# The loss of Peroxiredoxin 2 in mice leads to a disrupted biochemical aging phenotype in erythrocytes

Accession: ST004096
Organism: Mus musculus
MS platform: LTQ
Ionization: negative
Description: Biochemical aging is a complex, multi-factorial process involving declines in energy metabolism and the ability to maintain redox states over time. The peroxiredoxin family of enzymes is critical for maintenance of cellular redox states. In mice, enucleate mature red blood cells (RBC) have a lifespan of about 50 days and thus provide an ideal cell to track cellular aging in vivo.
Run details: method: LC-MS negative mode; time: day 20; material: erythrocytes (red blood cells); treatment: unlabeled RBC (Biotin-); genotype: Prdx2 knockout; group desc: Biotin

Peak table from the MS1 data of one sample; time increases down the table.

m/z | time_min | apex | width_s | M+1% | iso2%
399.2 | 4.39 | 1.7e3 | 6 | - | -
532.1 | 4.39 | 1.3e3 | 2 | - | -
641.2 | 4.39 | 1.2e3 | 4 | - | -
570.6 | 4.39 | 1.1e3 | 2 | - | -
120.3 | 4.40 | 4.3e3 | 4 | - | -
618.0 | 4.40 | 2.2e3 | 4 | - | -
315.4 | 4.40 | 1.4e3 | 5 | - | -
273.1 | 4.40 | 1.4e3 | 8 | - | -
296.3 | 4.40 | 1.3e3 | 6 | - | -
377.8 | 4.40 | 1.1e3 | 3 | - | -
225.1 | 4.40 | 3.2e3 | 3 | - | -
156.2 | 4.40 | 1.5e3 | 10 | - | -
434.3 | 4.40 | 1.5e3 | 8 | - | -
468.8 | 4.40 | 1.3e3 | 2 | - | -
395.0 | 4.40 | 1.2e3 | 5 | - | -
374.7 | 4.41 | 4.3e3 | 2 | 33 | 17
484.7 | 4.41 | 1.8e3 | 3 | - | -
564.1 | 4.41 | 1.2e3 | 3 | - | -
351.8 | 4.41 | 1.2e3 | 3 | - | -
442.7 | 4.41 | 1.1e3 | 3 | - | -
428.7 | 4.41 | 1.0e3 | 5 | - | -
480.3 | 4.42 | 1.2e3 | 2 | 31 | -
628.9 | 4.42 | 1.2e3 | 5 | - | -
540.0 | 4.42 | 1.2e3 | 8 | - | -
407.6 | 4.42 | 1.1e3 | 6 | - | -
524.3 | 4.43 | 2.1e3 | 3 | - | -
417.6 | 4.43 | 2.0e3 | 5 | - | -
674.6 | 4.43 | 1.8e3 | 3 | - | -
439.9 | 4.43 | 1.8e3 | 5 | - | -
561.4 | 4.43 | 1.2e3 | 4 | 59 | -
673.6 | 4.43 | 1.2e3 | 2 | - | -
499.8 | 4.43 | 1.1e3 | 5 | 48 | -
206.2 | 4.43 | 5.7e3 | 2 | - | -
455.5 | 4.43 | 1.4e3 | 4 | - | -
303.6 | 4.43 | 1.3e3 | 4 | - | -
415.4 | 4.43 | 1.1e3 | 3 | - | -
460.7 | 4.43 | 1.1e3 | 6 | - | -
302.8 | 4.44 | 1.5e3 | 2 | - | -
386.9 | 4.44 | 1.0e3 | 4 | - | -
347.2 | 4.45 | 8.9e3 | 3 | - | -
286.1 | 4.45 | 2.7e3 | 3 | - | -
514.7 | 4.45 | 1.3e3 | 3 | - | -
704.6 | 4.45 | 1.1e3 | 5 | 46 | -
634.5 | 4.45 | 1.1e3 | 5 | - | -
727.5 | 4.45 | 1.0e3 | 2 | - | -
361.9 | 4.46 | 1.1e4 | 2 | 24 | -
257.2 | 4.46 | 5.7e3 | 2 | - | -
431.8 | 4.46 | 4.5e3 | 2 | 23 | -
331.7 | 4.46 | 2.7e3 | 2 | - | -
537.6 | 4.46 | 2.5e3 | 3 | - | -
515.7 | 4.46 | 2.1e3 | 3 | - | -
314.9 | 4.46 | 2.0e3 | 5 | - | -
226.2 | 4.46 | 1.9e3 | 14 | - | -
262.2 | 4.46 | 1.9e3 | 3 | - | -
295.3 | 4.46 | 1.6e3 | 2 | - | -
621.5 | 4.46 | 1.5e3 | 3 | - | -
260.4 | 4.46 | 1.2e3 | 2 | - | -
453.5 | 4.46 | 1.1e3 | 4 | - | -
475.7 | 4.46 | 1.0e3 | 7 | - | -
357.6 | 4.46 | 1.0e3 | 2 | - | -
239.2 | 4.47 | 5.6e3 | 2 | - | -
472.2 | 4.47 | 2.0e3 | 3 | - | -
352.3 | 4.47 | 1.2e3 | 5 | - | -
246.9 | 4.48 | 1.5e3 | 4 | - | -
343.3 | 4.48 | 1.0e3 | 3 | - | -
311.4 | 4.49 | 2.0e3 | 4 | - | -
552.2 | 4.49 | 1.0e3 | 2 | - | -
249.2 | 4.49 | 9.8e3 | 9 | - | -
250.2 | 4.49 | 4.2e3 | 3 | - | -
372.9 | 4.49 | 2.0e3 | 10 | - | -
523.7 | 4.49 | 1.4e3 | 4 | - | -
428.7 | 4.49 | 1.4e3 | 4 | - | -
579.2 | 4.49 | 1.4e3 | 3 | - | -
518.1 | 4.49 | 1.2e3 | 2 | - | -
476.4 | 4.49 | 1.2e3 | 2 | - | -
482.3 | 4.49 | 1.2e3 | 2 | - | -
454.1 | 4.49 | 1.2e3 | 5 | - | -
387.5 | 4.49 | 1.1e3 | 6 | - | -
345.2 | 4.50 | 1.9e3 | 5 | - | -
456.7 | 4.50 | 1.6e3 | 3 | - | -
435.7 | 4.50 | 1.5e3 | 5 | - | -
378.8 | 4.50 | 1.2e3 | 8 | - | -
467.0 | 4.50 | 1.0e3 | 4 | - | -
398.7 | 4.51 | 1.8e3 | 5 | - | -
500.7 | 4.51 | 1.5e3 | 3 | - | -
568.3 | 4.51 | 1.3e3 | 3 | - | -
478.6 | 4.51 | 1.2e3 | 7 | - | -
580.0 | 4.51 | 1.2e3 | 2 | - | -
536.4 | 4.51 | 1.2e3 | 4 | - | -
420.3 | 4.51 | 1.1e3 | 7 | - | -
471.3 | 4.51 | 1.0e3 | 7 | - | -
440.2 | 4.52 | 3.8e3 | 7 | - | -
436.9 | 4.52 | 1.7e3 | 2 | - | -
252.2 | 4.52 | 1.5e3 | 5 | - | -
367.1 | 4.52 | 1.3e3 | 4 | - | -
670.3 | 4.52 | 1.2e3 | 3 | - | -
529.3 | 4.53 | 1.6e3 | 7 | - | -
447.8 | 4.53 | 1.2e3 | 3 | - | -
437.9 | 4.53 | 1.1e3 | 6 | - | -
287.2 | 4.53 | 1.0e3 | 4 | - | -
597.6 | 4.53 | 1.0e3 | 5 | - | -
293.1 | 4.53 | 2.6e3 | 3 | - | -
443.6 | 4.53 | 1.3e3 | 4 | - | -
451.5 | 4.53 | 1.2e3 | 2 | 45 | -
404.8 | 4.53 | 1.2e3 | 2 | - | -
405.8 | 4.53 | 1.1e3 | 4 | - | -
501.3 | 4.53 | 1.1e3 | 7 | - | -
457.1 | 4.54 | 9.0e3 | 2 | 26 | -
264.6 | 4.54 | 2.0e3 | 4 | - | -
608.1 | 4.54 | 1.3e3 | 4 | 51 | -
344.2 | 4.54 | 1.1e3 | 10 | - | -
548.3 | 4.54 | 1.0e3 | 6 | - | -
268.4 | 4.55 | 1.7e3 | 3 | - | -
294.3 | 4.55 | 1.5e3 | 2 | - | -
343.0 | 4.55 | 1.4e3 | 3 | - | -
403.5 | 4.55 | 1.3e3 | 5 | - | -
473.9 | 4.55 | 1.1e3 | 4 | - | -
460.7 | 4.55 | 1.1e3 | 4 | - | -
417.1 | 4.56 | 2.0e3 | 8 | - | -
528.2 | 4.56 | 1.8e3 | 10 | - | -
372.3 | 4.56 | 1.6e3 | 3 | - | -
369.1 | 4.56 | 1.4e3 | 3 | - | -
302.9 | 4.56 | 1.3e3 | 3 | - | -
322.5 | 4.56 | 1.2e3 | 2 | - | -
649.5 | 4.56 | 1.1e3 | 6 | - | -
355.0 | 4.56 | 1.1e3 | 6 | - | -
385.4 | 4.56 | 1.1e3 | 5 | - | -
508.0 | 4.56 | 1.0e3 | 5 | - | -
341.3 | 4.56 | 1.6e3 | 8 | - | -
246.4 | 4.56 | 1.6e3 | 5 | - | -
433.9 | 4.56 | 1.5e3 | 3 | - | -
273.1 | 4.56 | 1.4e3 | 4 | - | -
325.6 | 4.56 | 1.1e3 | 5 | - | -
342.4 | 4.56 | 1.1e3 | 6 | - | -
413.3 | 4.56 | 1.0e3 | 9 | - | -
338.5 | 4.56 | 1.0e3 | 5 | - | -
578.0 | 4.57 | 5.2e3 | 4 | 25 | -
546.2 | 4.57 | 2.5e3 | 4 | - | -
416.7 | 4.57 | 1.8e3 | 4 | - | -
348.5 | 4.57 | 1.6e3 | 2 | - | -
434.6 | 4.57 | 1.2e3 | 4 | - | -
234.4 | 4.57 | 1.0e3 | 6 | - | -
542.9 | 4.57 | 1.0e3 | 6 | - | -
174.3 | 4.58 | 9.6e3 | 2 | - | -
285.3 | 4.58 | 2.4e3 | 5 | - | -
272.4 | 4.58 | 1.8e3 | 8 | - | -
396.5 | 4.58 | 1.7e3 | 11 | - | -
406.7 | 4.58 | 1.5e3 | 3 | - | -
408.8 | 4.58 | 1.3e3 | 6 | - | -
484.5 | 4.58 | 1.3e3 | 7 | - | -
351.7 | 4.58 | 1.3e3 | 3 | - | -
310.4 | 4.58 | 1.1e3 | 2 | - | -
521.9 | 4.58 | 1.1e3 | 3 | - | -
488.3 | 4.58 | 1.1e3 | 6 | - | -
170.2 | 4.59 | 2.0e3 | 24 | - | -
441.6 | 4.59 | 1.5e3 | 9 | - | -
395.7 | 4.59 | 1.3e3 | 3 | - | -
526.4 | 4.59 | 1.1e3 | 6 | - | -
500.3 | 4.59 | 1.1e3 | 5 | - | -
404.0 | 4.59 | 1.0e3 | 3 | - | -
484.8 | 4.59 | 1.8e3 | 5 | - | -
376.6 | 4.59 | 1.4e3 | 10 | - | -
343.6 | 4.59 | 1.4e3 | 3 | 38 | -
370.9 | 4.59 | 1.2e3 | 4 | - | -
314.2 | 4.59 | 1.2e3 | 3 | - | -
482.6 | 4.59 | 1.2e3 | 3 | - | -
572.4 | 4.59 | 1.1e3 | 4 | - | -
390.8 | 4.59 | 1.1e3 | 9 | - | -
570.4 | 4.59 | 1.0e3 | 3 | - | -
239.1 | 4.60 | 3.6e3 | 3 | - | -
300.3 | 4.60 | 1.3e3 | 7 | - | -
323.0 | 4.60 | 1.3e3 | 4 | - | -
429.8 | 4.60 | 1.2e3 | 3 | - | -
480.7 | 4.60 | 1.2e3 | 3 | - | -
447.2 | 4.60 | 1.2e3 | 2 | - | -
459.4 | 4.60 | 1.2e3 | 5 | - | -
623.9 | 4.60 | 1.0e3 | 7 | - | -
311.2 | 4.61 | 4.4e3 | 4 | - | -
476.4 | 4.61 | 2.7e3 | 3 | - | -
321.3 | 4.61 | 1.9e3 | 7 | - | -
350.4 | 4.61 | 1.7e3 | 7 | - | -
240.2 | 4.61 | 1.3e3 | 4 | - | -
432.1 | 4.61 | 1.3e3 | 3 | - | -
654.3 | 4.61 | 1.2e3 | 4 | 61 | -
449.8 | 4.61 | 1.1e3 | 9 | - | -
251.8 | 4.61 | 1.0e3 | 5 | - | -
673.0 | 4.62 | 2.7e3 | 3 | - | -
156.2 | 4.62 | 1.8e3 | 11 | - | -
336.4 | 4.62 | 1.7e3 | 3 | - | -
392.6 | 4.62 | 1.6e3 | 8 | - | -
476.0 | 4.62 | 1.4e3 | 11 | - | -
468.8 | 4.62 | 1.3e3 | 4 | - | -
371.5 | 4.62 | 1.1e3 | 4 | - | -
312.1 | 4.62 | 2.9e3 | 8 | - | -
262.2 | 4.62 | 2.9e3 | 3 | - | -
250.2 | 4.62 | 1.9e3 | 4 | - | -
540.2 | 4.62 | 1.8e3 | 4 | - | -
331.7 | 4.62 | 1.8e3 | 2 | - | -
343.2 | 4.62 | 1.8e3 | 3 | - | -
455.7 | 4.62 | 1.4e3 | 3 | - | -
263.2 | 4.62 | 1.2e3 | 4 | - | -
590.3 | 4.62 | 1.0e3 | 9 | - | -
373.4 | 4.62 | 1.0e3 | 5 | - | -
338.2 | 4.62 | 1.0e3 | 10 | - | -
187.1 | 4.63 | 6.4e3 | 3 | - | -
632.2 | 4.63 | 2.1e3 | 5 | 46 | -
497.9 | 4.63 | 1.2e3 | 4 | - | -
442.6 | 4.63 | 1.2e3 | 6 | - | -
383.8 | 4.63 | 1.2e3 | 3 | - | -
387.3 | 4.63 | 1.2e3 | 3 | - | -
247.1 | 4.63 | 1.1e3 | 3 | - | -
512.7 | 4.63 | 1.1e3 | 6 | - | -
402.1 | 4.63 | 1.1e3 | 3 | - | -
284.3 | 4.64 | 3.5e3 | 19 | - | -
286.6 | 4.64 | 2.6e3 | 38 | - | -
417.3 | 4.64 | 1.6e3 | 2 | - | -
407.6 | 4.64 | 1.5e3 | 5 | - | -
434.4 | 4.64 | 1.3e3 | 2 | - | -
363.5 | 4.64 | 1.1e3 | 6 | - | -
387.7 | 4.64 | 1.1e3 | 3 | - | -
522.5 | 4.64 | 1.1e3 | 4 | - | -
344.5 | 4.64 | 1.0e3 | 8 | - | -
286.8 | 4.65 | 2.6e3 | 9 | - | -
246.2 | 4.65 | 2.2e3 | 8 | - | -
327.4 | 4.65 | 1.5e3 | 7 | - | -
525.8 | 4.65 | 1.5e3 | 2 | - | -
452.2 | 4.65 | 1.5e3 | 6 | - | -
403.0 | 4.65 | 1.2e3 | 6 | - | -
291.1 | 4.65 | 1.1e3 | 8 | - | -
492.8 | 4.65 | 2.7e3 | 3 | - | -
315.2 | 4.65 | 2.6e3 | 8 | - | -
398.9 | 4.65 | 2.5e3 | 2 | 39 | -
326.6 | 4.65 | 2.3e3 | 9 | - | -
460.7 | 4.65 | 2.2e3 | 4 | - | -
420.9 | 4.65 | 2.1e3 | 2 | - | -
335.5 | 4.65 | 1.3e3 | 2 | - | -
395.3 | 4.65 | 1.3e3 | 3 | - | -
611.5 | 4.65 | 1.2e3 | 4 | - | -
480.2 | 4.65 | 1.2e3 | 9 | - | -
419.7 | 4.65 | 1.2e3 | 4 | - | -
350.8 | 4.65 | 1.1e3 | 4 | - | -
872.9 | 4.65 | 1.1e3 | 3 | - | -
347.6 | 4.65 | 1.0e3 | 3 | - | -
376.9 | 4.66 | 7.7e3 | 2 | - | -
228.3 | 4.66 | 4.3e3 | 8 | - | -
329.4 | 4.66 | 3.4e3 | 4 | - | -
265.3 | 4.66 | 3.1e3 | 7 | - | -
586.8 | 4.66 | 2.0e3 | 2 | - | -
386.6 | 4.66 | 1.5e3 | 5 | - | -
565.9 | 4.66 | 1.5e3 | 3 | - | -
459.9 | 4.66 | 1.4e3 | 4 | - | -
610.2 | 4.66 | 1.3e3 | 2 | - | -
588.8 | 4.66 | 1.2e3 | 4 | - | -
354.7 | 4.66 | 1.2e3 | 5 | - | -
458.9 | 4.66 | 1.1e3 | 3 | - | -
479.2 | 4.66 | 1.1e3 | 4 | - | -
374.4 | 4.66 | 1.0e3 | 5 | - | -
700.7 | 4.66 | 1.0e3 | 4 | - | -
266.4 | 4.67 | 7.7e3 | 3 | - | -
609.1 | 4.67 | 1.1e3 | 2 | - | -
518.3 | 4.68 | 1.9e3 | 5 | - | -
523.7 | 4.68 | 1.4e3 | 4 | - | -
378.3 | 4.68 | 1.4e3 | 2 | - | -
365.3 | 4.68 | 1.2e3 | 6 | - | -
527.3 | 4.68 | 1.1e3 | 7 | - | -
313.0 | 4.68 | 5.2e3 | 4 | - | -
264.3 | 4.68 | 2.5e3 | 8 | - | -
416.5 | 4.68 | 1.7e3 | 2 | - | -
603.9 | 4.68 | 1.1e3 | 5 | - | -
468.0 | 4.68 | 1.0e3 | 3 | - | -
288.8 | 4.69 | 6.9e3 | 1 | 21 | -
407.1 | 4.69 | 1.9e3 | 3 | - | -
303.4 | 4.69 | 1.8e3 | 2 | - | -
462.0 | 4.69 | 1.6e3 | 6 | - | -
522.9 | 4.69 | 1.5e3 | 3 | - | -
454.4 | 4.69 | 1.4e3 | 7 | - | -
355.4 | 4.69 | 1.4e3 | 4 | - | -
388.1 | 4.69 | 1.3e3 | 4 | - | -
274.3 | 4.69 | 1.3e3 | 4 | - | -
218.1 | 4.69 | 1.2e3 | 6 | - | -
415.4 | 4.69 | 1.2e3 | 4 | - | -
685.6 | 4.69 | 1.2e3 | 2 | - | -
451.4 | 4.69 | 1.2e3 | 2 | - | -
357.5 | 4.69 | 1.1e3 | 4 | - | -
493.7 | 4.69 | 1.1e3 | 3 | - | -
309.2 | 4.70 | 2.1e3 | 3 | - | -
302.5 | 4.70 | 1.6e3 | 11 | - | -
378.8 | 4.70 | 1.5e3 | 8 | - | -
325.2 | 4.70 | 1.4e3 | 6 | - | -
429.5 | 4.70 | 1.3e3 | 5 | - | -
216.3 | 4.70 | 1.1e3 | 3 | - | -
719.1 | 4.70 | 1.1e3 | 2 | - | -
601.7 | 4.70 | 1.1e3 | 5 | - | -
571.0 | 4.70 | 1.0e3 | 2 | - | -
564.6 | 4.71 | 2.0e3 | 3 | - | -
542.2 | 4.71 | 1.8e3 | 8 | - | -
222.2 | 4.71 | 1.5e3 | 5 | - | -
501.2 | 4.71 | 1.5e3 | 3 | - | -
432.6 | 4.71 | 1.4e3 | 3 | - | -
412.4 | 4.71 | 1.3e3 | 6 | - | -
204.1 | 4.71 | 1.1e3 | 15 | - | -
575.3 | 4.71 | 1.1e3 | 4 | - | -
391.8 | 4.71 | 1.0e3 | 5 | - | -
524.0 | 4.71 | 1.4e4 | 1 | 36 | 8
418.4 | 4.71 | 4.6e3 | 8 | - | -
546.2 | 4.71 | 1.7e3 | 3 | 34 | -
543.0 | 4.71 | 1.5e3 | 5 | - | -
435.1 | 4.71 | 1.3e3 | 6 | - | -
466.4 | 4.71 | 1.2e3 | 4 | - | -
562.3 | 4.71 | 1.1e3 | 3 | - | -
609.8 | 4.71 | 1.0e3 | 5 | - | -
269.2 | 4.72 | 6.4e3 | 10 | - | -
436.8 | 4.72 | 5.3e3 | 2 | 30 | -
502.3 | 4.72 | 2.9e3 | 6 | - | -
192.2 | 4.72 | 2.7e3 | 5 | - | -
504.4 | 4.72 | 2.1e3 | 3 | - | -
397.1 | 4.72 | 1.5e3 | 8 | - | -
363.1 | 4.72 | 1.2e3 | 4 | - | -
670.9 | 4.73 | 1.7e3 | 4 | 42 | -
680.2 | 4.73 | 1.4e3 | 2 | - | -
648.6 | 4.73 | 1.1e3 | 6 | - | -
367.6 | 4.74 | 1.4e3 | 8 | - | -
395.2 | 4.74 | 1.3e3 | 3 | - | -
480.4 | 4.74 | 1.2e3 | 2 | - | -
491.3 | 4.74 | 1.1e3 | 4 | - | -
404.7 | 4.74 | 1.0e3 | 6 | - | -
271.3 | 4.74 | 3.2e3 | 4 | - | -
430.3 | 4.74 | 1.3e3 | 11 | - | -
338.5 | 4.74 | 1.1e3 | 4 | - | -
448.1 | 4.74 | 1.1e3 | 5 | - | -
354.4 | 4.74 | 1.0e3 | 5 | - | -
563.5 | 4.74 | 1.0e3 | 2 | - | -
356.7 | 4.75 | 4.4e3 | 27 | - | -
517.9 | 4.75 | 2.1e3 | 4 | 31 | -
752.6 | 4.75 | 1.6e3 | 4 | - | -
454.3 | 4.75 | 1.4e3 | 2 | - | -
519.8 | 4.75 | 1.3e3 | 2 | - | -
592.0 | 4.76 | 3.2e3 | 8 | 42 | -
300.6 | 4.76 | 2.6e3 | 6 | - | -
477.3 | 4.76 | 1.2e3 | 3 | - | -
433.0 | 4.76 | 1.2e3 | 2 | - | -
532.3 | 4.77 | 2.3e3 | 4 | 37 | -
395.5 | 4.77 | 2.1e3 | 1 | - | -
396.6 | 4.77 | 2.0e3 | 4 | - | -
368.1 | 4.77 | 1.4e3 | 2 | - | -
427.6 | 4.77 | 1.4e3 | 5 | - | -
539.7 | 4.77 | 1.2e3 | 5 | - | -
458.0 | 4.77 | 1.1e3 | 3 | - | -
512.4 | 4.77 | 1.0e3 | 2 | - | -
266.3 | 4.77 | 4.4e3 | 3 | - | -
345.4 | 4.77 | 2.4e3 | 5 | - | -
280.5 | 4.77 | 2.1e3 | 4 | - | -
273.1 | 4.77 | 1.9e3 | 7 | - | -
397.6 | 4.77 | 1.7e3 | 2 | - | -
546.3 | 4.77 | 1.5e3 | 2 | - | -
414.9 | 4.77 | 1.3e3 | 5 | - | -
272.3 | 4.77 | 1.3e3 | 5 | - | -
429.7 | 4.77 | 1.2e3 | 4 | - | -
236.3 | 4.77 | 1.1e3 | 7 | - | -
373.2 | 4.78 | 2.0e3 | 7 | - | -
439.6 | 4.78 | 1.9e3 | 5 | - | -
310.3 | 4.78 | 1.7e3 | 3 | - | -
376.6 | 4.78 | 1.7e3 | 9 | - | -
417.3 | 4.78 | 1.6e3 | 9 | - | -
608.5 | 4.78 | 1.1e3 | 3 | - | -
794.2 | 4.78 | 1.1e3 | 5 | - | -
434.0 | 4.78 | 1.1e3 | 9 | - | -
252.1 | 4.79 | 3.0e3 | 5 | - | -
417.9 | 4.79 | 2.6e3 | 3 | - | -
355.1 | 4.79 | 1.3e3 | 3 | - | -
343.3 | 4.79 | 1.2e3 | 5 | - | -
387.4 | 4.79 | 1.2e3 | 5 | - | -
585.7 | 4.79 | 1.1e3 | 5 | - | -
446.3 | 4.79 | 1.1e3 | 6 | - | -
524.1 | 4.80 | 5.0e3 | 4 | 44 | -
418.7 | 4.80 | 3.1e3 | 5 | - | -
327.0 | 4.80 | 1.5e3 | 5 | - | -
247.1 | 4.80 | 1.5e3 | 9 | - | -
296.3 | 4.80 | 1.4e3 | 8 | - | -
657.1 | 4.80 | 1.1e3 | 3 | - | -
432.8 | 4.80 | 1.0e3 | 4 | - | -
156.3 | 4.80 | 2.1e3 | 9 | - | -
493.6 | 4.80 | 1.8e3 | 2 | - | -
502.0 | 4.80 | 1.8e3 | 7 | - | -
448.5 | 4.80 | 1.4e3 | 5 | - | -
478.1 | 4.80 | 1.3e3 | 4 | - | -
491.7 | 4.80 | 1.2e3 | 4 | - | -
455.5 | 4.80 | 1.2e3 | 4 | - | -
335.6 | 4.80 | 1.2e3 | 1 | - | -
454.5 | 4.80 | 1.0e3 | 3 | - | -
312.5 | 4.81 | 8.3e3 | 9 | - | -
426.1 | 4.81 | 5.6e3 | 4 | 28 | -
395.9 | 4.81 | 1.6e3 | 3 | - | -
208.2 | 4.81 | 1.6e3 | 4 | - | -
407.8 | 4.81 | 1.4e3 | 7 | - | -
327.8 | 4.81 | 1.3e3 | 6 | - | -
520.7 | 4.81 | 1.0e3 | 7 | - | -
382.1 | 4.82 | 3.0e3 | 4 | 41 | -
442.6 | 4.82 | 2.3e3 | 5 | - | -
453.8 | 4.82 | 1.2e3 | 2 | - | -
